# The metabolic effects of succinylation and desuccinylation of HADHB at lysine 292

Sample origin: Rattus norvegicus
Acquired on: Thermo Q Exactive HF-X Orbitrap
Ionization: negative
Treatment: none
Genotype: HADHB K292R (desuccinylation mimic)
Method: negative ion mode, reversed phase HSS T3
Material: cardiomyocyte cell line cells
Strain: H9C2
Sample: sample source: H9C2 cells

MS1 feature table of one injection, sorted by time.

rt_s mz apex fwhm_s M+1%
377 434.2135 1.7e6 4 -
377 601.3218 1.4e6 9 -
377 297.1009 1.4e6 4 -
377 253.0747 1.1e6 4 -
377 740.5335 9.9e5 5 -
377 279.0906 8.4e5 4 -
377 224.1654 8.1e5 4 -
377 333.1188 7.4e5 10 -
377 438.2684 6.3e5 8 -
377 113.0595 5.0e5 7 -
377 96.9727 4.9e5 7 -
377 211.0352 5.5e6 5 -
377 309.1706 5.0e6 7 -
377 223.1330 3.1e6 7 -
377 394.3044 2.4e6 4 -
377 373.0439 2.1e6 16 35
377 546.2816 2.1e6 25 -
377 209.1180 1.8e6 5 -
377 248.0798 1.7e6 30 -
377 477.3136 1.2e6 4 -
377 819.5007 1.2e6 28 -
377 775.5990 1.2e6 21 -
377 483.2733 1.1e6 31 -
377 431.2885 1.1e6 3 -
377 173.1170 8.3e5 13 -
377 146.0448 8.1e5 20 -
377 835.5228 7.4e5 6 -
377 454.3264 6.5e5 4 -
377 99.0441 6.5e5 14 -
377 84.7317 6.5e5 17 -
377 316.2569 6.4e5 5 -
378 764.5377 5.4e6 28 -
378 737.5375 3.6e6 34 -
378 243.1959 3.2e6 6 -
378 343.2129 2.8e6 10 20
378 823.6214 1.1e6 4 -
378 124.0394 9.7e5 19 -
378 835.5358 8.1e5 7 -
378 850.5926 6.6e5 5 -
378 127.0753 6.2e5 17 -
378 315.1271 5.0e5 7 -
379 467.0643 1.5e6 10 45
380 149.0596 5.4e6 14 14
380 301.0162 1.4e6 5 -
380 269.1390 1.0e6 5 -
380 365.2671 6.0e5 3 -
380 522.3307 5.1e5 3 -
380 465.1677 4.1e6 7 -
380 429.1918 2.6e6 6 -
380 217.0866 2.4e6 4 -
380 201.1487 1.8e6 10 -
380 467.1668 1.7e6 5 -
380 219.1023 1.7e6 6 -
380 357.0125 1.1e6 9 -
380 417.3214 8.7e5 16 -
380 229.1799 8.7e5 7 -
380 244.9845 7.3e5 13 -
380 760.5745 6.2e5 11 -
381 424.2475 4.4e6 6 29
381 139.0391 4.2e6 5 -
381 838.5635 1.9e6 7 -
381 111.0804 1.6e6 4 -
381 205.0476 1.5e6 5 -
381 181.1224 1.0e6 13 -
381 622.3076 9.6e5 23 -
382 792.5713 2.1e6 18 -
382 193.1229 1.5e6 11 -
382 247.0973 1.5e6 4 -
382 98.0237 9.3e5 13 -
383 227.1639 5.2e6 9 19
383 220.1625 4.6e6 6 -
383 452.2759 4.5e6 6 36
383 271.1918 4.2e6 6 -
383 159.1349 2.9e6 5 -
383 375.0226 2.1e6 6 -
383 508.3417 1.5e6 13 -
383 101.0597 1.4e6 28 -
383 161.1527 1.1e6 5 -
383 466.1715 1.0e6 6 -
383 269.2482 9.7e5 34 -
383 747.5819 9.7e5 13 -
383 891.6922 9.7e5 4 -
383 159.0651 9.5e5 17 -
383 159.0291 8.1e5 31 -
383 448.2464 7.2e5 3 -
383 188.9507 7.0e5 20 -
383 574.3492 5.9e6 4 37
383 242.1440 5.9e6 7 -
383 153.8676 4.4e6 40 -
383 788.5360 4.0e6 28 -
383 772.5247 4.0e6 26 -
383 571.3249 3.4e6 4 -
383 155.8646 2.9e6 40 -
383 217.1441 2.4e6 6 -
383 776.5366 2.3e6 29 -
383 179.1074 2.2e6 6 -
383 885.5500 1.9e6 35 -
383 227.2008 1.9e6 13 -
383 550.3130 1.4e6 10 -
383 205.1231 1.1e6 5 -
